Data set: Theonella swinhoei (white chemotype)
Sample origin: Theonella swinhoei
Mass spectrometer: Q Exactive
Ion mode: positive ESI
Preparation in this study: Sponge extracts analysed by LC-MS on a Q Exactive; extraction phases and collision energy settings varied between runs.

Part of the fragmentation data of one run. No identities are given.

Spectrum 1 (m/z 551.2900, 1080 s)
533.2787=100%
551.2894=52%
534.2819=37%
184.0736=12%
85.0291=8%

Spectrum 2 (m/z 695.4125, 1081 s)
695.4122=100%
92.1068=15%
576.9696=3%
212.7567=3%
259.1278=3%
492.8280=3%
124.1159=3%
474.1687=3%
196.1321=2%

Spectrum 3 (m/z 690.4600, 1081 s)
549.4874=100%
259.1689=49%
550.4905=39%
260.1721=8%
239.2375=4%
237.2200=4%

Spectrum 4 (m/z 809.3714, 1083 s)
809.3673=100%
92.0998=20%
557.2830=7%
116.9921=6%
75.1076=5%
308.7629=5%

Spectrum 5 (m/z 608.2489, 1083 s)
191.1066=100%
105.0340=39%
283.0181=39%
235.0964=32%
327.2901=29%
69.0705=12%
469.1874=11%
92.0993=10%
383.1105=10%
467.3715=9%

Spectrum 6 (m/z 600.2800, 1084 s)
435.2372=100%
583.2522=39%
291.1927=32%
436.2408=23%
215.1270=17%
89.0602=16%
227.1272=15%
349.1638=14%
347.2186=13%
584.2562=12%

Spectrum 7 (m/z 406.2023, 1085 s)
212.1180=100%
406.2023=25%
213.1214=13%
313.1439=10%
301.2524=8%
195.0912=5%

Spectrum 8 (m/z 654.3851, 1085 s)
191.1065=100%
405.2265=42%
429.2474=38%
215.1277=35%
301.2009=21%
147.0655=13%
69.0708=8%
129.0549=5%
92.0997=5%
430.2548=5%

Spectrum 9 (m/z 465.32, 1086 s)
389.2655=100%
294.3152=29%
385.2910=12%
390.2673=12%
312.3260=9%
191.1068=8%
80.9483=8%
426.0728=6%
292.0752=6%
275.2996=6%

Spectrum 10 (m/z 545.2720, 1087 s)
545.2717=100%
104.1072=11%
487.2797=8%
146.9817=3%
269.9182=2%
349.3501=2%
410.4630=2%
485.2588=2%
100.9566=2%
230.9477=2%

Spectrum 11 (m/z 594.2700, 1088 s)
455.2061=100%
105.0337=71%
325.1429=38%
221.1172=33%
191.1065=24%
456.2113=23%
253.1073=18%
92.0998=9%
369.1349=6%
326.1440=6%

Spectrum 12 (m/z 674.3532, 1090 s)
191.1064=100%
301.2003=55%
215.1275=15%
192.1098=10%
449.2162=9%
302.2037=8%
147.0651=6%
105.0337=6%
129.0546=6%
69.0706=5%
